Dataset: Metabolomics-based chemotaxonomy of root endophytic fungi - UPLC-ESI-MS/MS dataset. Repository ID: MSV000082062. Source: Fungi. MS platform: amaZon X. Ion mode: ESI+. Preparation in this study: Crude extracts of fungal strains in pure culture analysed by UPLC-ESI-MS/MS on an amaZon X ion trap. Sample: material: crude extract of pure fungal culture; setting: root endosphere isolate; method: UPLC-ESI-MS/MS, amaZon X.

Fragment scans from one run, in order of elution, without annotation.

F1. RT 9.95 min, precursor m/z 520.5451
Mass: 184.049 185.015 502.290 503.278 504.286
rel_int: 39 5 100 30 6

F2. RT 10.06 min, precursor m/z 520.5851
Mass: 184.009 185.047 249.082 299.101 377.386 459.037 476.169 477.968 484.090 485.268 501.279 502.262 503.304 504.256
rel_int: 61 5 4 5 4 4 4 6 6 4 15 100 33 13

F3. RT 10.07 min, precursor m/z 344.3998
Mass: 186.186 244.882 264.178 265.224 270.227 278.905 282.187 283.193 300.275 301.156 307.056 308.350 326.356 327.154
rel_int: 9 7 8 10 15 6 39 12 100 17 7 13 59 23

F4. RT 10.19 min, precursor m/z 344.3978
Mass: 178.991 186.231 215.056 283.131 297.170 300.241 307.196 325.043 325.200 326.182 327.158 328.349 333.124 338.909
rel_int: 15 22 18 14 100 36 21 41 16 45 23 18 54 15

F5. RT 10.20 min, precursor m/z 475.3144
Mass: 251.122 323.149 351.098 381.184 403.243 405.123 411.164 415.234 416.220 421.147 439.213 456.347 457.232 458.329
rel_int: 9 12 9 10 9 11 17 25 13 16 37 12 100 27

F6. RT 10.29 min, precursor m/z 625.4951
Mass: 243.104 271.107 287.076 315.083 331.179 375.172 376.044 391.158 392.093 419.119 513.193 514.102 553.221 554.247
rel_int: 15 21 16 16 15 84 11 46 10 24 100 20 41 14

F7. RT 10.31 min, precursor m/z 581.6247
Mass: 199.022 215.073 227.106 243.163 271.085 315.066 331.101 347.122 375.155 469.174 470.241 509.192 510.181 565.352
rel_int: 16 15 12 39 24 11 65 19 20 100 15 38 17 12

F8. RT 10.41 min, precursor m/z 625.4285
Mass: 331.097 349.072 375.200 391.253 419.134 469.172 513.129 553.236 578.190 580.156 607.167 607.444 608.275 623.257
rel_int: 56 85 79 40 87 45 50 38 100 54 61 73 46 37

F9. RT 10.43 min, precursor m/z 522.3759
Mass: 184.045 185.051 504.315 505.297
rel_int: 100 5 82 21

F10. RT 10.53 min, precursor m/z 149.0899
Mass: 148.928
rel_int: 100

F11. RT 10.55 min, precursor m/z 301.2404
Mass: 170.997 188.865 223.897 240.303 245.009 245.956 246.181 253.803 265.209 272.053 280.983 283.109 298.178 301.241
rel_int: 10 3 5 2 100 4 6 3 2 2 10 5 3 4

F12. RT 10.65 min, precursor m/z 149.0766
Mass: 128.957
rel_int: 100

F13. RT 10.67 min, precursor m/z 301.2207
Mass: 171.018 226.209 235.022 245.100 253.272 263.207 265.299 281.166 282.327 283.055 284.110 285.089 298.189 299.237
rel_int: 11 9 7 100 18 11 14 31 15 23 9 14 8 17

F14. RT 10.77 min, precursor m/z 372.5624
Mass: 116.104 117.100 140.147 235.272 265.181 282.198 283.191 300.252 301.162 301.339 313.147 336.324 354.296 355.345
rel_int: 62 11 2 2 5 43 8 100 10 6 3 3 33 9

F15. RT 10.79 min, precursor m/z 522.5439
Mass: 184.066 305.094 391.242 417.166 437.198 463.293 482.175 486.258 502.433 503.247 504.322 504.969 505.267 506.242
rel_int: 42 9 20 9 10 11 15 9 10 24 100 9 43 10

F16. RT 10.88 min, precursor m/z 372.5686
Mass: 116.114 282.232 283.254 284.233 300.248 301.270 310.253 311.373 314.347 329.200 336.343 353.286 354.296 355.256
rel_int: 22 12 100 15 25 2 8 3 3 3 3 9 19 8

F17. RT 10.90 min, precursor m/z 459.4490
Mass: 135.074 153.076 205.100 219.047 237.089 277.048 315.065 415.169 422.247 423.241 440.293 441.252 442.256 443.227
rel_int: 6 18 21 5 12 6 7 7 5 26 17 100 27 7

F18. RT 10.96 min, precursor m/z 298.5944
Mass: 269.239 271.338 279.237 282.180
rel_int: 4 21 100 14

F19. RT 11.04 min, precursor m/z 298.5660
Mass: 119.116 159.036 180.022 182.991 196.991 245.303 257.740 261.146 270.209 271.304 278.709 279.132 280.024 281.271
rel_int: 36 20 41 23 19 31 13 13 46 20 11 100 32 26

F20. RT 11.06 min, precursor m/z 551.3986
Mass: 199.076 236.057 237.095 238.051 271.154 287.125 294.108 303.125 393.101 425.200 426.205 465.175 466.194 467.203
rel_int: 17 56 11 18 20 34 22 8 10 100 20 99 22 11

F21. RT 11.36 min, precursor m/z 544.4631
Mass: 173.049 175.032 215.044 229.084 251.141 269.167 287.148 375.261 377.270 378.272 393.237 395.223 411.298 412.281
rel_int: 3 12 4 4 6 7 4 4 100 32 21 4 22 6

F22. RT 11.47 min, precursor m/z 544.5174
Mass: 175.074 269.126 375.281 377.298 378.260 393.048 393.298 394.322 411.317 412.343 525.356 526.368 527.113 529.135
rel_int: 12 15 8 100 28 11 26 10 28 9 15 26 14 9

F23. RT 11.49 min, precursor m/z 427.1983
Mass: 179.106 265.137 281.066 283.131 285.126 299.093 327.096 365.145 366.171 367.267 389.280 407.243 408.261 409.300
rel_int: 7 6 14 13 10 7 7 100 22 11 17 54 39 36

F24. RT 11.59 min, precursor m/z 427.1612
Mass: 267.131 281.075 285.117 336.285 354.304 365.155 366.202 389.210 391.275 399.253 407.250 408.257 409.307 410.273
rel_int: 10 12 13 16 22 56 13 17 12 9 100 67 54 30

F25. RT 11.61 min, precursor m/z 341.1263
Mass: 133.022 163.127 186.143 245.151 263.200 264.119 280.246 281.234 297.147 298.284 304.289 321.301 322.179 323.143
rel_int: 19 22 70 40 52 26 100 37 25 86 30 20 70 24

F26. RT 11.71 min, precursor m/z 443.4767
Mass: 135.046 147.050 149.087 153.074 163.116 205.113 206.075 207.044 221.051 277.148 407.233 408.230 425.263 426.261
rel_int: 28 8 7 59 7 48 6 8 26 23 49 14 100 22

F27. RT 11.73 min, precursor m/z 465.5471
Mass: 264.178 274.022 315.211 360.079 390.245 403.199 411.209 420.428 421.370 424.709 428.303 432.386 446.298 459.928
rel_int: 53 30 46 100 41 37 54 52 45 30 35 72 63 31

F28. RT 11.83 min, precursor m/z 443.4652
Mass: 135.098 153.035 205.074 261.079 277.147 283.134 301.129 355.245 397.249 407.203 408.285 424.276 425.270 426.243
rel_int: 8 10 13 8 7 12 35 15 21 29 7 9 100 25

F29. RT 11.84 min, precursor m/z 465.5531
Mass: 176.979 239.061 263.090 283.107 298.029 340.053 354.884 377.292 407.240 446.318 447.028 447.342 448.132 449.290
rel_int: 9 10 11 100 11 34 16 8 9 10 9 18 8 30

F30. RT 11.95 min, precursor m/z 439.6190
Mass: 221.025 239.096 323.160 335.135 351.240 393.194 394.231 395.059 403.254 407.285 420.073 421.278 422.249 423.210
rel_int: 11 17 13 8 7 100 32 8 9 8 22 88 43 29

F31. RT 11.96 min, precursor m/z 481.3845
Mass: 283.147 353.180 354.195 355.208 356.192 371.174 372.188 373.199 383.284 461.265 462.222 463.278 464.276 465.294
rel_int: 6 22 5 61 15 100 20 5 4 9 5 13 3 9

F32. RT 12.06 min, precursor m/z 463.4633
Mass: 241.055 242.054 255.059 335.961 389.084 409.303 419.220 421.243 429.741 433.221 443.331 444.276 445.301 447.147
rel_int: 100 21 4 3 2 3 3 2 3 4 4 11 4 4

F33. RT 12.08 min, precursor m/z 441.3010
Mass: 135.078 153.086 205.187 219.058 241.189 277.190 299.128 353.169 395.245 405.236 406.249 421.244 423.230 424.247
rel_int: 12 19 24 27 6 9 10 7 7 47 11 7 100 20

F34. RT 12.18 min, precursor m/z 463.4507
Mass: 240.967 278.184 362.982 363.199 365.241 368.741 399.650 428.244 435.678 438.086 443.493 444.225 445.288 446.145
rel_int: 100 21 16 20 17 16 15 20 14 19 13 16 50 14

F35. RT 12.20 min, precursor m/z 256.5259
Mass: 102.107 107.101 111.081 114.078 116.148 130.085 144.123 158.176 172.094 200.118 212.985 214.217 219.031 228.185
rel_int: 100 6 17 8 36 35 19 6 21 14 9 15 7 8

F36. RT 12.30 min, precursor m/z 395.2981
Mass: 241.134 251.161 253.144 269.194 271.175 293.184 294.186 307.220 311.214 312.223 325.251 335.273 377.300 378.283
rel_int: 7 28 7 31 13 37 8 17 100 19 19 8 85 24

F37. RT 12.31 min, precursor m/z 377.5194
Mass: 155.048 157.132 159.091 171.125 172.103 185.065 197.090 209.104 211.108 223.138 251.151 253.152 293.176 294.163
rel_int: 13 63 96 100 12 21 36 12 15 14 46 51 36 13

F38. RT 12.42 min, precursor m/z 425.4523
Mass: 189.038 213.101 231.143 283.138 327.176 337.085 355.178 379.258 389.264 397.295 406.204 407.246 408.229 409.258
rel_int: 13 4 16 3 3 4 4 5 5 10 3 100 26 5

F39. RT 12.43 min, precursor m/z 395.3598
Mass: 237.117 251.094 253.125 267.184 268.180 269.114 293.179 307.184 311.183 321.085 325.316 335.204 377.242 378.359
rel_int: 19 27 33 18 17 37 75 30 82 18 16 24 100 15

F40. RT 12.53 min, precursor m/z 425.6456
Mass: 189.055 213.086 231.082 283.109 297.174 301.087 327.154 379.313 389.231 390.260 397.296 407.256 408.269 409.266
rel_int: 6 4 14 5 4 8 5 7 6 5 7 100 26 7

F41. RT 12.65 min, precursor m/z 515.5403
Mass: 350.240 350.700 351.214 395.248 435.327
rel_int: 100 43 11 7 6

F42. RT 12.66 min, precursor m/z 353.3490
Mass: 126.053 149.053 184.064 194.991 230.116 246.303 248.178 291.272 316.116 319.365 331.678 334.177 334.413 336.397
rel_int: 35 38 41 76 36 34 72 50 39 25 24 100 29 45

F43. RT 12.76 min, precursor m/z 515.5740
Mass: 350.230 350.713 395.286 415.228 435.297 436.247 439.234 455.391 457.356 459.223 468.342 496.306 497.323 498.349
rel_int: 100 21 32 24 65 15 26 22 25 14 15 15 43 29

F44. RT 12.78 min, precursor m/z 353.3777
Mass: 102.110 202.984 293.030 295.304 301.177 309.304 322.234 333.114 334.107 335.138 335.381 336.152 342.772 351.176
rel_int: 31 21 26 21 36 30 38 40 100 41 21 23 23 19

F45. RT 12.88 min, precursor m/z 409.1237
Mass: 161.129 169.081 171.109 201.075 211.079 227.099 229.123 230.148 265.106 267.131 283.100 321.194 339.150 391.263
rel_int: 14 12 16 13 12 15 100 12 13 28 21 13 22 66

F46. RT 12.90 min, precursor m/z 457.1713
Mass: 133.069 200.146 201.150 247.070 282.303 300.299 301.242 315.038 410.205 415.273 438.200 438.438 439.315 440.217
rel_int: 7 100 15 9 16 34 13 8 7 14 14 14 28 18

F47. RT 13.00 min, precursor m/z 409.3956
Mass: 229.128 243.105 250.117 257.116 266.181 267.138 281.095 283.145 284.139 285.119 323.123 351.207 389.216 391.273
rel_int: 39 100 29 59 33 64 35 80 96 61 32 29 74 66

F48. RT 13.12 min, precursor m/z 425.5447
Mass: 231.092 255.127 265.163 283.144 301.180 365.255 379.315 381.186 389.276 397.205 406.256 407.267 408.258 409.253
rel_int: 9 10 10 17 11 10 8 8 9 13 9 65 100 21

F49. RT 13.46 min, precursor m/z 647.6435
Mass: 234.978 329.126 347.138 385.201 386.206 441.258 442.219 535.327 591.329 592.289 611.268 628.386 629.234 630.356
rel_int: 15 15 31 45 14 100 19 13 67 23 14 12 18 24

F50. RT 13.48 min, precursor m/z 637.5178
Mass: 320.283 321.164 339.194 463.256 491.313 527.209 600.273 601.351 602.419 603.251 618.349 619.347 620.388 621.392
rel_int: 10 18 24 32 67 10 13 36 15 11 11 100 41 25

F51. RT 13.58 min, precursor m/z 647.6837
Mass: 329.163 337.114 385.212 386.205 441.289 442.318 534.176 535.237 591.377 592.314 599.522 600.472 601.474 629.337
rel_int: 18 33 35 15 100 30 18 16 65 20 34 18 21 16

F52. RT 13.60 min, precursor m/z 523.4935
Mass: 211.038 267.206 327.244 365.206 366.195 403.209 404.195 463.264 464.276 465.280 477.144 504.352 505.309 506.228
rel_int: 5 2 3 18 4 15 3 100 19 9 3 6 4 6

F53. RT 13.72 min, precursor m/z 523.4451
Mass: 266.168 267.072 313.096 339.121 365.225 381.303 463.296 464.286 495.302 503.277 503.533 504.295 505.313 507.387
rel_int: 82 15 32 21 20 25 100 27 15 34 27 35 31 18

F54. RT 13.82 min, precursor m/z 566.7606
Mass: 246.976 341.259 342.284 387.228 387.721 388.172 388.714 389.268 415.205 434.156 481.298 507.325 509.139 548.519
rel_int: 5 78 29 100 53 41 27 5 6 5 5 9 7 6

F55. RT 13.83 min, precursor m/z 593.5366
Mass: 313.028 314.024 409.218 411.303 412.282 413.225 413.719 447.253 447.427 463.316 574.333 574.531 575.342 576.450
rel_int: 100 23 8 15 8 13 12 24 8 23 20 14 17 17

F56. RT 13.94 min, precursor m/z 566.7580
Mass: 341.292 357.050 387.192 388.225 423.165 437.269 505.213 521.527 547.334 548.452 549.312 549.534 550.257 551.364
rel_int: 57 20 45 41 21 20 20 21 55 100 62 21 32 55

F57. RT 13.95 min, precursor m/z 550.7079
Mass: 282.273 294.275 295.253 296.246 300.253 301.259 514.422 532.424 533.473
rel_int: 8 100 26 2 20 4 3 7 5

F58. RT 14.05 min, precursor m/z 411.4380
Mass: 173.047 231.074 251.125 267.176 269.203 271.074 285.145 286.108 287.119 323.200 327.249 341.218 353.305 393.276
rel_int: 15 21 21 19 48 19 100 18 80 19 18 46 26 50

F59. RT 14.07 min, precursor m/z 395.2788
Mass: 251.192 253.155 268.128 269.128 270.158 271.163 283.243 293.261 297.196 307.208 311.191 312.252 377.313 378.279
rel_int: 30 8 13 44 11 11 9 37 7 22 100 12 89 19

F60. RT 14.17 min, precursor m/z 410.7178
Mass: 133.096 189.053 229.055 257.144 267.114 269.112 283.116 284.165 285.142 286.154 297.132 321.208 339.205 391.291
rel_int: 7 16 7 7 7 6 19 10 100 19 10 8 33 7

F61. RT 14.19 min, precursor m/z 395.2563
Mass: 175.141 251.171 253.144 267.097 268.131 269.161 293.183 307.173 311.167 335.238 375.286 376.233 377.295 378.290
rel_int: 20 37 28 26 32 69 40 30 100 17 71 20 98 23

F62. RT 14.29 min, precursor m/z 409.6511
Mass: 189.096 203.113 257.181 267.119 269.110 283.092 285.128 286.161 287.162 339.200 340.243 353.232 391.292 392.304
rel_int: 13 9 12 17 19 36 100 17 13 33 12 10 32 18

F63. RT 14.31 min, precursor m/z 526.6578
Mass: 270.271 271.273 282.264 300.257 301.251 508.515
rel_int: 100 16 8 21 5 8

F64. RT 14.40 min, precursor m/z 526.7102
Mass: 270.283 271.257 282.329 300.222 307.134 327.159 353.298 463.287 484.273 490.562 508.384 508.566 509.368 510.292
rel_int: 100 24 6 14 4 10 3 4 3 3 7 4 11 5

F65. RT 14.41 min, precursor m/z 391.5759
Mass: 112.914 148.998 149.992 166.996 235.092 259.810 260.226 260.840 265.081 267.046 268.138 278.758 279.046 281.024
rel_int: 4 100 9 25 3 3 5 6 3 7 6 11 30 4

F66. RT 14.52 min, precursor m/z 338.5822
Mass: 111.143 123.072 142.045 149.117 177.137 205.159 226.133 233.158 240.198 282.247 303.302 304.358 321.244 322.277
rel_int: 8 7 6 11 13 7 8 6 6 6 100 18 97 26

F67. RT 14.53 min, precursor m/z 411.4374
Mass: 199.056 201.059 211.110 267.160 268.132 269.169 287.103 301.065 309.163 313.261 335.239 375.286 393.272 394.310
rel_int: 6 4 4 4 8 14 8 5 8 4 11 5 100 23

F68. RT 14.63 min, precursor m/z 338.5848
Mass: 109.088 121.087 135.095 149.072 163.128 177.148 191.172 219.220 247.099 254.220 303.282 304.283 321.269 322.226
rel_int: 7 6 14 13 9 10 7 5 6 8 78 24 100 19

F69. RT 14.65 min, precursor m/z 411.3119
Mass: 241.118 259.189 268.138 269.166 283.182 285.137 296.176 297.193 298.168 299.201 391.309 392.311 393.252 394.223
rel_int: 13 20 27 22 18 18 14 40 80 23 18 15 100 29

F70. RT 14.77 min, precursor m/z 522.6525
Mass: 235.031 249.115 264.283 268.199 270.313 271.287 298.329 299.334 364.993 474.182 492.319 503.263 505.485 506.356
rel_int: 5 5 7 8 60 14 100 14 6 5 6 9 6 8

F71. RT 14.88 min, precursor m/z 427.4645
Mass: 165.190 230.209 299.053 301.110 312.687 326.275 364.209 369.147 379.210 380.803 391.245 409.261 410.483 411.277
rel_int: 33 39 44 100 55 50 40 63 48 55 38 97 33 35

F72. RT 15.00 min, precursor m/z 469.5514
Mass: 269.003 270.260 326.147 329.334 335.110 339.031 387.053 391.233 392.156 404.679 413.389 422.709 426.272 433.711
rel_int: 15 100 16 14 22 16 16 19 17 16 14 24 29 27

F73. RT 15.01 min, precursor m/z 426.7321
Mass: 171.149 211.128 227.131 229.084 257.297 265.152 281.142 283.110 299.142 365.163 389.205 397.260 407.248 408.140
rel_int: 20 12 12 14 14 28 33 34 13 13 47 15 100 34

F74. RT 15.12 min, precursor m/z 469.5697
Mass: 283.170 300.223 328.187 335.135 337.134 338.153 339.215 398.167 419.228 420.243 425.209 426.249 433.273 451.137
rel_int: 54 46 36 53 100 40 86 37 58 59 48 47 44 51

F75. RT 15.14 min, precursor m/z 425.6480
Mass: 215.131 233.054 239.106 265.129 269.220 281.003 283.173 301.186 365.172 367.296 406.498 407.285 408.367 409.356
rel_int: 32 6 14 6 10 6 8 15 9 11 6 100 23 6

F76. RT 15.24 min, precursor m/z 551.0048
Mass: 281.271 295.206 298.312 344.215 385.166 393.124 463.302 465.199 493.196 505.339 506.351 507.276 531.343 533.337
rel_int: 5 6 100 9 10 18 6 7 9 8 5 6 11 10

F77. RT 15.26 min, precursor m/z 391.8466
Mass: 149.012 173.117 223.160 225.052 237.131 265.096 266.107 267.081 268.109 279.086 307.154 321.174 372.337 373.252
rel_int: 55 27 14 11 11 100 51 41 14 21 15 17 11 19

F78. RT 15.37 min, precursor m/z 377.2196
Mass: 157.125 183.111 209.093 211.123 225.131 249.117 250.096 251.136 253.130 269.223 283.218 293.156 294.181 307.188
rel_int: 16 15 12 12 15 31 11 75 29 11 21 100 23 40

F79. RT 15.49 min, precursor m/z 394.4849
Mass: 133.132 134.084 135.077 173.052 252.130 282.194 308.195 322.226 323.195 324.238
rel_int: 3 100 9 3 2 10 2 33 37 5

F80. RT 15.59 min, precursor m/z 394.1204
Mass: 134.075 199.084 211.099 251.132 267.121 268.129 269.138 283.237 309.181 322.195 323.212 335.190 336.160 375.307
rel_int: 8 9 8 10 17 100 41 4 7 6 5 13 5 8

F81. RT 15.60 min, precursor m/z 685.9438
Mass: 428.250 428.866 459.272 513.053 513.399 515.302 553.365 556.210 614.366 637.773 639.424 640.369 655.272 669.460
rel_int: 30 16 14 12 21 100 20 17 15 12 19 17 17 19

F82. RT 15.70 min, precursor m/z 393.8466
Mass: 134.083 199.097 211.116 251.124 253.173 267.154 268.146 269.124 270.132 309.152 322.237 323.251 335.182 336.226
rel_int: 21 9 11 5 7 21 100 33 5 7 5 8 10 7

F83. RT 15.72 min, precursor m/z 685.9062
Mass: 195.959 235.178 237.209 294.241 365.236 461.178 515.262 519.179 551.490 645.366 649.580 655.272 665.428 666.210
rel_int: 49 36 64 41 100 71 58 58 61 51 40 39 65 67

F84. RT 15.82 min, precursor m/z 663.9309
Mass: 495.266 496.242 497.274 551.303 552.306 553.302 607.314 607.938 608.274 609.181 662.414
rel_int: 21 10 3 76 30 8 100 3 28 2 2

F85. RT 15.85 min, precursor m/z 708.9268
Mass: 551.351 552.315 607.366 608.359 609.360 663.418 663.751 664.348 665.405
rel_int: 3 5 28 18 4 100 3 37 5

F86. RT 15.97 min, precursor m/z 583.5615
Mass: 301.090 371.167 497.226 498.252 499.273 525.291 547.553 555.350 556.441 564.422 565.507 566.479 567.180 567.535
rel_int: 38 30 33 55 33 25 27 68 50 51 24 100 42 34

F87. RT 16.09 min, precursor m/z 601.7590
Mass: 216.991 319.099 349.161 350.160 352.244 459.327 460.145 464.397 471.292 545.254 555.194 557.264 560.262 584.396
rel_int: 3 4 100 16 4 14 5 4 3 4 3 4 4 4

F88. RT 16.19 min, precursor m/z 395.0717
Mass: 134.079 229.108 268.141 269.145 270.115 271.184 293.157 311.195 322.180 323.238 325.238 337.285 375.281 377.271
rel_int: 57 15 51 100 17 15 18 27 16 30 19 18 15 33

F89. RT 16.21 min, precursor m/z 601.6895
Mass: 349.140 350.153 401.344 459.326 504.366 515.251 551.475 557.138 563.487 582.344 583.197 583.550 584.429 584.911
rel_int: 100 14 10 25 10 15 10 30 9 25 9 10 11 9

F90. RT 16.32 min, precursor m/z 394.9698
Mass: 134.108 251.137 253.044 267.112 268.118 269.143 282.221 283.170 293.166 311.209 322.188 323.224 376.957 377.257
rel_int: 100 18 12 22 88 82 24 11 18 46 33 53 17 47

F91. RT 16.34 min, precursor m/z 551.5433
Mass: 298.324 299.241 300.145 313.172 335.163 384.260 395.194 465.178 509.280 531.378 533.229 533.445 534.478 545.834
rel_int: 33 28 29 28 31 34 44 100 41 31 66 36 93 27
